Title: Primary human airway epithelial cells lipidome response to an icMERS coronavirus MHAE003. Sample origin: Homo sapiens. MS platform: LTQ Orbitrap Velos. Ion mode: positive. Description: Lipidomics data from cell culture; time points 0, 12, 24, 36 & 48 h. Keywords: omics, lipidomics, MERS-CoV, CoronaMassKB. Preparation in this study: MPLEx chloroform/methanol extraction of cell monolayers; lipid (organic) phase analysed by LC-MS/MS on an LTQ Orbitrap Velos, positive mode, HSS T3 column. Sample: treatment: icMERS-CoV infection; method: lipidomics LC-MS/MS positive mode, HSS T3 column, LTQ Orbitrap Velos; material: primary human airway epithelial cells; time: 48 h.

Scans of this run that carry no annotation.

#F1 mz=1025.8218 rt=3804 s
1008.192 100, 994.130 60, 914.124 21, 421.419 17, 939.125 16, 1009.149 15, 477.573 14, 449.535 14, 744.779 14, 953.901 13, 871.012 13, 966.047 12, 718.964 12, 309.381 12

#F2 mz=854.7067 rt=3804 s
184.073 100, 671.613 13, 185.076 10, 795.608 9

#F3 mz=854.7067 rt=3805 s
795.832 100, 713.869 50, 837.022 27, 184.173 22, 837.978 14, 794.893 12, 836.347 11, 742.854 9, 741.854 6, 669.785 6, 712.954 6, 796.936 6, 767.472 6, 614.822 5

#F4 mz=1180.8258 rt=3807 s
1163.418 100, 846.755 68, 1137.380 37, 1069.228 37, 697.369 32, 1138.462 27, 979.114 26, 273.965 24, 1105.218 24, 1019.164 23, 972.395 23, 1121.237 23, 932.009 23, 997.466 22

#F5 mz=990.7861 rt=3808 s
603.842 100, 973.179 87, 893.112 77, 657.824 70, 940.154 64, 972.509 38, 974.008 32, 922.067 32, 496.026 25, 605.792 22, 814.188 21, 554.859 21, 531.695 19, 430.426 19

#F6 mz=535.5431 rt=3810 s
517.707 100, 499.676 15, 516.777 10, 477.692 9, 479.516 8, 518.907 7, 503.689 7, 493.755 6, 485.795 5, 507.731 4, 506.768 4, 283.256 4, 409.660 3

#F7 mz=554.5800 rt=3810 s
201.127 100, 554.580 79, 297.334 21, 296.331 20, 173.096 12, 506.565 11, 535.602 9, 536.569 7, 300.326 7, 219.137 5, 272.296 5, 97.101 4, 298.316 4, 283.263 3

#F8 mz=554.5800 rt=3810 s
201.171 100, 537.701 69, 173.127 31, 536.768 30, 535.771 18, 519.793 18, 219.174 9, 201.777 7, 501.784 7, 479.664 5, 498.706 4, 217.207 3, 158.195 3, 499.572 3

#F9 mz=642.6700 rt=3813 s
642.667 100, 624.656 14, 413.418 13, 484.499 11, 483.496 10, 414.421 9, 264.268 8, 353.397 5, 412.414 5, 300.321 4, 623.653 4, 596.624 4, 297.334 3, 437.490 3

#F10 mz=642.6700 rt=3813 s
624.858 100, 623.900 79, 483.679 24, 484.690 15, 482.791 10, 437.654 9, 497.731 7, 596.839 7, 608.895 6, 595.841 6, 438.660 6, 582.873 5, 498.678 5, 581.858 5

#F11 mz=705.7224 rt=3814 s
687.897 100, 184.139 41, 649.767 35, 687.009 33, 688.821 19, 647.834 11, 669.852 10, 673.862 9, 645.836 9, 607.725 7, 564.838 7, 449.539 6, 659.985 6, 648.759 6

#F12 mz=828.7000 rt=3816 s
184.174 100, 687.881 63, 811.089 46, 185.120 27, 667.016 18, 643.902 12, 687.093 11, 717.079 7, 812.140 6, 769.998 5, 665.921 5, 716.028 3, 768.902 3, 752.096 3

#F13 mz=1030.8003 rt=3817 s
723.735 100, 428.449 58, 749.821 20, 1013.282 18, 721.784 17, 625.829 17, 454.436 10, 697.711 9, 751.789 8, 402.379 7, 725.864 6, 603.763 5, 1014.053 5, 724.936 4

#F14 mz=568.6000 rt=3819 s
550.773 100, 313.260 24, 551.758 18, 549.796 11, 532.752 10, 512.668 6, 231.292 5

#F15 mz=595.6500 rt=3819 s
295.299 100, 267.268 85, 296.303 62, 323.331 46, 268.271 46, 324.334 35, 239.237 19, 576.608 11, 577.612 10, 217.122 8, 240.240 8, 300.326 5

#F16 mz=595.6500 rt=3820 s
577.796 100, 576.823 48, 578.725 11

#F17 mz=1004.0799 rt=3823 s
496.766 100, 508.699 82, 986.027 39, 941.159 12, 892.067 9, 679.811 9, 417.182 9, 907.145 7, 722.769 6, 721.664 6, 944.072 6, 509.808 6, 971.824 5, 928.191 5

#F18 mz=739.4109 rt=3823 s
722.617 100, 721.932 57, 721.000 31, 340.212 29, 606.786 19, 683.759 16, 608.972 12, 682.885 10, 605.795 10, 618.837 7, 619.900 6, 641.916 6, 640.858 5, 681.865 5

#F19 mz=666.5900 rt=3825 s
311.294 100, 648.617 38, 282.279 11, 647.720 11, 352.394 8, 353.398 8, 300.289 7, 264.267 6, 630.616 6, 318.297 6, 280.263 5, 298.274 4, 300.316 3, 340.354 3

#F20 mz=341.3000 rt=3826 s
97.121 100, 109.137 77, 95.109 70, 111.121 68, 123.114 54, 137.111 54, 81.097 43, 125.168 13, 135.165 13, 268.133 13, 149.155 12, 138.091 7

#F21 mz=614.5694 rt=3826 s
497.548 100, 496.545 23, 551.593 8, 118.123 8, 558.414 7, 292.299 4

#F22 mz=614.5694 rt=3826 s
497.718 100, 496.695 38, 579.793 24, 551.778 15, 595.777 12, 341.417 11, 596.808 10, 597.632 9, 558.599 8, 498.561 4

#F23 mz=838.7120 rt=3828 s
655.619 100, 184.073 86, 779.612 49, 146.981 23, 207.998 21, 654.615 11, 292.298 7, 497.546 6, 773.543 6, 653.530 5, 264.268 5, 120.967 4, 496.546 4, 715.949 3

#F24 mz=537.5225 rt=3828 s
281.334 100, 519.697 66, 225.270 35, 520.339 34, 518.724 23, 504.283 20, 155.163 18, 141.134 15, 509.754 14, 169.208 13, 508.820 10, 501.718 9, 282.217 8, 113.121 7

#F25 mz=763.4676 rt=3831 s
746.653 100, 322.124 63, 746.038 63, 184.180 61, 578.781 35, 744.990 27, 406.903 25, 507.361 19, 621.847 16, 665.897 16, 622.919 14, 283.227 13, 508.334 12, 506.321 12

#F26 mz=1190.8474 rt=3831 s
1173.426 100, 1078.258 72, 1182.845 58, 1030.182 48, 604.706 47, 1131.273 46, 1079.178 44, 685.975 44, 566.814 42, 684.857 39, 1147.269 38, 567.864 34, 1070.409 33, 1025.317 32

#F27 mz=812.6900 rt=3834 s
794.948 100, 756.831 31, 184.175 17, 632.960 17, 392.462 13, 627.830 11, 671.954 10, 650.943 7, 725.818 7, 545.621 7, 208.124 6, 753.779 5, 605.891 5, 796.070 4

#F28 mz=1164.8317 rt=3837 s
678.956 100, 642.011 55, 1043.883 38, 1146.963 34, 669.012 27, 648.117 26, 564.620 26, 659.962 26, 965.228 24, 832.753 24, 1003.240 22, 561.822 22, 671.854 21, 576.712 18

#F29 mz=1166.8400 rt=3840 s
1148.962 100, 564.752 80, 744.952 66, 563.646 65, 648.913 58, 1110.271 54, 1055.368 53, 664.560 50, 1149.594 50, 669.947 45, 993.013 42, 731.788 41, 662.932 41, 965.114 39

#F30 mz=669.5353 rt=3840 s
557.411 100, 613.473 33, 501.348 12, 669.539 8, 651.645 4

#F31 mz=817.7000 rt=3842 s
184.092 100, 799.970 41, 185.073 33, 186.062 12, 632.874 9

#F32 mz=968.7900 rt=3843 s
308.354 100, 282.293 95, 309.318 86, 283.320 68, 951.047 35, 911.079 27, 284.309 26, 857.017 20, 603.793 16, 950.094 12, 871.338 12, 908.743 11, 952.068 9, 407.450 9

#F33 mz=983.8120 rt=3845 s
966.218 100, 642.846 55, 660.876 33, 965.261 32, 926.127 26, 952.048 20, 789.924 19, 871.185 19, 871.987 19, 924.074 17, 823.060 17, 949.192 17, 644.896 17, 578.765 14

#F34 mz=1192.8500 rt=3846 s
564.370 100, 828.213 84, 640.854 76, 632.576 67, 1081.265 66, 1135.084 65, 728.744 63, 1175.251 61, 590.548 53, 618.744 52, 608.705 52, 1133.568 50, 918.592 48, 924.963 47

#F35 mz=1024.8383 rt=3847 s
717.819 100, 743.797 61, 561.670 53, 587.751 24, 1007.193 22, 464.498 20, 438.393 18, 967.139 17, 913.156 16, 1006.486 12, 715.729 9, 973.996 7, 1008.113 7, 640.878 7

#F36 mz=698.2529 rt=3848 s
221.084 100, 225.043 95, 149.045 66, 239.095 64, 299.062 57, 295.103 37, 281.051 29, 167.055 26, 369.121 15, 355.070 12, 313.113 7, 227.022 6, 209.011 5, 359.029 3

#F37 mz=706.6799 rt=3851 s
184.073 100, 185.077 18, 651.490 5, 497.280 3, 593.644 3

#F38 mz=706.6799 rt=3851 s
689.923 100, 651.725 46, 688.919 45, 184.099 34, 647.883 31, 631.945 29, 649.949 27, 609.827 26, 690.861 21, 587.758 18, 649.184 17, 659.963 14, 660.950 13, 492.710 11

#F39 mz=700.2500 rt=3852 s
221.084 100, 225.043 92, 149.045 82, 239.094 65, 299.062 40, 227.039 35, 223.080 32, 167.055 31, 281.051 26, 301.059 26, 295.102 25, 222.084 25, 226.043 25, 241.091 22

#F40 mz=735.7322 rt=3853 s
648.805 100, 630.906 45, 184.175 43, 717.944 25, 716.983 15, 718.930 13, 594.838 12, 678.006 12, 652.827 10, 679.813 8, 185.138 6, 653.832 5, 699.969 5, 691.908 4

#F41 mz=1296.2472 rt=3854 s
1278.479 100, 750.675 21, 690.425 20, 1237.916 18, 685.761 17, 1148.459 17, 1184.237 17, 1020.910 17, 711.741 16, 1221.126 14, 701.795 13, 1261.118 12, 1175.297 12, 1183.296 12

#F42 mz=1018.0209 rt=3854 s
522.561 100, 496.544 68, 415.271 36, 166.159 28, 334.392 7, 383.999 7, 104.047 7, 106.916 7, 246.147 7, 494.152 6, 614.960 6, 281.223 6, 444.882 6, 115.873 6

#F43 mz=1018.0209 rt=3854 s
522.761 100, 496.747 82, 415.460 25, 1000.069 18, 429.512 16, 708.737 15, 709.890 13, 710.777 12, 431.479 11, 523.508 11, 630.728 9, 853.011 8, 733.869 6, 936.124 6

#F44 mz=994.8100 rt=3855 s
497.779 100, 498.800 71, 496.753 49, 977.085 18, 499.832 15, 625.958 8, 624.932 6, 577.850 3

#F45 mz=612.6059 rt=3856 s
265.072 100, 594.869 29, 595.833 17, 593.893 6, 266.300 6, 357.306 4

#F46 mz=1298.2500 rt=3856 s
1280.526 100, 1289.810 77, 803.072 62, 711.757 46, 1059.866 41, 714.781 41, 1048.404 36, 960.110 32, 695.903 31, 1240.308 30, 914.314 26, 440.379 25, 418.972 24, 1186.165 24

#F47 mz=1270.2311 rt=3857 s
695.740 100, 924.987 87, 826.914 71, 1173.557 70, 1211.386 64, 731.886 62, 684.777 56, 803.527 56, 978.952 55, 874.808 53, 1158.378 50, 651.705 48, 1109.253 46, 657.918 46

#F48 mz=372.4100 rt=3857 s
372.410 100, 284.322 99, 302.332 89, 283.319 68, 301.329 55, 282.315 18, 285.332 10, 353.396 7, 286.338 7, 354.399 6, 300.325 6, 328.384 4, 100.112 3

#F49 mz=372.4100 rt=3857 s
303.091 100, 329.248 15, 327.710 15, 356.432 12, 240.276 9, 254.094 8, 188.854 6, 330.335 4, 115.101 4, 288.332 3

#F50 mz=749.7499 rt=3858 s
731.833 100, 184.098 30, 732.898 26, 691.898 25, 693.779 24, 185.130 15, 608.851 11, 714.009 8, 704.979 7, 689.922 6, 637.808 6, 651.712 5, 690.937 5, 607.056 4

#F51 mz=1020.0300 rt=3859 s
524.765 100, 1002.170 76, 496.782 76, 417.495 25, 497.742 22, 523.732 15, 522.812 14, 433.481 11, 498.706 10, 604.715 10, 603.814 9, 753.877 7, 951.223 7, 908.186 7

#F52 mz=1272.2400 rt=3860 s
1254.360 100, 1030.379 48, 1212.238 36, 1040.147 33, 1222.722 31, 1198.474 28, 669.804 27, 881.904 26, 909.026 26, 1031.987 25, 1143.401 25, 1228.339 24, 722.952 24, 763.971 22

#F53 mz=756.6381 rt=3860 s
625.853 100, 738.873 89, 364.346 65, 392.423 54, 624.816 54, 390.389 52, 737.933 43, 365.350 27, 393.476 26, 615.837 17, 418.427 15, 669.741 15, 700.795 14, 184.153 13

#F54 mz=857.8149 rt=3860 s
840.122 100, 184.082 68, 841.064 24, 797.977 20, 822.066 19, 798.926 19, 672.887 16, 717.000 15, 799.955 12, 838.834 11, 184.993 11, 801.969 10, 695.977 9, 781.888 9

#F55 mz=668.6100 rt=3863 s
538.553 100, 650.684 94, 524.539 91, 324.362 85, 552.571 65, 510.522 56, 566.583 27, 612.458 24, 478.533 23, 296.329 20, 492.554 18, 496.506 18, 242.248 18, 327.347 17

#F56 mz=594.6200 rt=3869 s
576.807 100, 577.761 8, 565.805 4, 534.806 3

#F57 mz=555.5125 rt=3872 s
201.176 100, 537.694 37, 173.127 27, 536.763 25, 538.750 11, 499.586 9, 219.237 8, 243.283 7, 261.324 5, 145.110 5, 491.736 4, 203.233 4

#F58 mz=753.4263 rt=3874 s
736.647 100, 340.192 39, 735.902 38, 378.779 13, 697.801 12, 396.675 3, 380.404 3

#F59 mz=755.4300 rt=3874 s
738.682 100, 737.941 55, 736.757 27, 342.240 19, 340.296 18, 624.961 18, 698.823 17, 699.846 15, 341.291 8, 365.719 6, 482.706 6, 697.112 6, 696.214 6, 499.657 5

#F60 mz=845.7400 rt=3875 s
184.103 100, 185.083 24, 827.990 22, 660.899 14, 827.024 6, 186.135 6

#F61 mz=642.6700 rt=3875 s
642.666 100, 441.449 21, 442.452 17, 385.387 14, 386.390 8, 395.443 7, 440.446 7, 384.384 7, 624.656 5, 339.381 5, 396.447 5, 338.378 3, 394.440 3, 353.397 3

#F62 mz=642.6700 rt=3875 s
624.865 100, 623.888 97, 455.661 14, 607.869 12, 608.895 12, 456.705 8, 443.189 6, 605.850 5, 606.911 5, 454.713 4, 622.952 3, 625.766 3

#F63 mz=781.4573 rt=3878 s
656.855 100, 657.916 73, 763.961 45, 737.779 33, 391.458 28, 763.072 20, 721.584 20, 722.802 18, 665.016 15, 724.852 15, 738.860 13, 479.571 11, 725.857 10, 683.803 9

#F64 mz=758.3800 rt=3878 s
184.073 100, 758.383 40, 395.352 21, 367.321 10, 364.260 3

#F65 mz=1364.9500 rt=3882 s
1347.394 100, 1309.029 45, 1281.045 43, 1291.429 42, 762.690 39, 1252.564 33, 1162.169 32, 812.848 28, 775.927 28, 957.560 26, 804.850 25, 1322.338 21, 1172.614 21, 768.036 20

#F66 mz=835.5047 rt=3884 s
264.268 100, 292.299 96, 652.598 92, 293.303 48, 265.272 38, 184.073 32, 776.593 29, 278.283 15, 748.489 12, 146.982 10, 310.310 10, 282.280 10, 252.268 9, 779.643 9

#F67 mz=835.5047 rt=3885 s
776.843 100, 654.850 87, 655.890 73, 672.953 24, 779.939 21, 818.046 20, 673.889 19, 656.891 16, 776.170 13, 817.047 11, 658.006 7, 777.822 6, 748.892 5, 791.953 4

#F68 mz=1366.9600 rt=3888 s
764.383 100, 818.884 74, 1253.738 66, 1348.829 62, 1349.658 61, 781.968 60, 1304.500 59, 872.099 57, 936.275 53, 1084.162 50, 849.713 49, 1306.746 47, 1099.160 44, 1307.358 42

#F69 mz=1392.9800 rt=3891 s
818.709 100, 846.693 95, 799.677 76, 1374.774 69, 871.811 64, 854.792 59, 845.749 58, 844.779 53, 817.062 53, 847.420 52, 547.820 47, 734.950 42, 826.802 39, 1111.064 38

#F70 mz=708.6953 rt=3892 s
597.443 100, 653.504 74, 541.379 11, 485.318 6, 471.303 4, 527.357 4, 569.411 3, 499.334 3, 513.352 3

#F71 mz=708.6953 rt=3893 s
653.716 100, 691.927 9, 597.589 9, 690.938 5, 651.847 5, 692.959 4, 652.887 3

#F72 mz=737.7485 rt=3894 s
719.834 100, 681.831 57, 702.837 35, 720.904 32, 650.927 20, 679.850 18, 624.943 18, 547.646 14, 691.961 12, 701.947 10, 624.320 9, 693.867 9, 607.072 8, 677.866 7

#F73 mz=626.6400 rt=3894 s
608.886 100, 607.910 27, 606.886 3

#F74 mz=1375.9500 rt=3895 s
1358.424 100, 1038.104 64, 1339.471 63, 576.791 46, 776.779 42, 890.894 41, 506.673 37, 825.915 37, 716.956 34, 798.345 32, 1056.210 30, 456.442 30, 1360.088 30, 1357.563 29

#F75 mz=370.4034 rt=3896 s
329.194 100, 195.175 52, 353.695 52, 310.993 32, 227.063 23, 334.280 19, 313.180 18, 226.279 14, 248.061 13, 297.680 13, 292.273 10, 119.017 9, 219.171 7, 269.119 7

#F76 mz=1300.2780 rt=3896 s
685.605 100, 697.723 97, 731.696 95, 1112.535 94, 961.032 92, 1282.498 87, 1152.217 85, 1226.284 75, 1265.754 74, 1244.474 74, 713.796 72, 678.954 71, 1052.369 71, 935.279 69

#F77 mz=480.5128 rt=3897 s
480.513 100, 354.373 4

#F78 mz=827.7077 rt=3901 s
810.002 100, 184.122 58, 599.743 33, 686.907 32, 571.684 28, 573.758 12, 809.138 11, 768.029 9, 771.717 9, 792.080 8, 715.992 8, 708.796 8, 545.648 7, 184.984 7

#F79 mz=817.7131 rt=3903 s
184.090 100, 185.108 17, 800.926 15, 633.783 9

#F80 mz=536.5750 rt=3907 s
519.057 100, 438.702 17, 503.425 15, 519.848 13, 281.276 9

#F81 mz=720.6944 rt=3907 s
702.917 100, 662.830 49, 703.876 45, 184.081 38, 701.950 29, 644.829 23, 685.984 18, 423.470 18, 601.718 16, 633.865 12, 705.857 10, 579.704 9, 657.863 8, 684.948 7

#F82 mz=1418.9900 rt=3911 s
843.683 100, 872.664 84, 844.542 71, 825.731 58, 871.739 52, 854.822 38, 853.642 37, 576.796 18, 826.769 18, 869.738 17, 547.663 15, 575.715 14, 1401.440 12, 828.790 11

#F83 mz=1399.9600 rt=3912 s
823.743 100, 824.712 80, 851.769 75, 850.855 71, 852.824 35, 548.779 31, 822.761 28, 576.720 25, 849.841 23, 833.632 23, 578.829 18, 577.831 17, 825.685 17, 834.716 14

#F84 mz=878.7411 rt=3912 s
827.921 100, 844.051 95, 549.722 57, 861.068 49, 825.973 27, 819.981 25, 577.773 22, 860.408 17, 587.730 16, 575.789 15, 589.784 14, 862.061 14, 573.731 11, 737.885 11

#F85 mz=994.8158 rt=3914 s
977.173 100, 434.522 75, 684.749 49, 935.162 37, 656.792 33, 561.748 30, 729.003 29, 497.812 27, 496.895 27, 629.849 27, 603.771 26, 417.485 25, 883.033 25, 978.102 23

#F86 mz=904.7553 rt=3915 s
853.997 100, 869.954 52, 886.930 39, 575.670 27, 851.922 18, 587.661 12, 871.031 10, 888.050 10, 615.755 10, 841.936 10, 549.661 8, 573.727 6, 521.622 5, 824.027 5

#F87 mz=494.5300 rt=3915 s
476.665 100

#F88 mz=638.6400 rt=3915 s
638.634 100, 300.325 45, 97.101 26, 620.629 24, 262.253 23, 111.117 19, 283.263 16, 356.388 12, 424.415 11, 407.411 10, 578.624 9, 352.392 9, 296.331 7, 311.294 7

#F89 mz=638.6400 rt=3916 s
620.818 100, 619.863 12, 578.777 7, 621.756 7, 576.792 7, 424.652 6, 339.416 5, 602.857 4, 582.618 4, 592.889 3

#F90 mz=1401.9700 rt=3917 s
1384.445 100, 549.780 97, 822.716 84, 761.883 84, 1054.357 76, 1037.551 72, 638.607 63, 709.892 63, 1162.029 59, 1211.411 55, 767.850 55, 804.023 53, 1038.985 49, 1325.807 47

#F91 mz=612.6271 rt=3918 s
594.793 100, 357.199 62, 593.904 42, 356.360 35, 355.129 27, 524.804 20, 547.856 20, 577.808 18, 595.649 18, 191.180 17, 552.790 16, 556.740 14, 505.745 10, 529.786 9
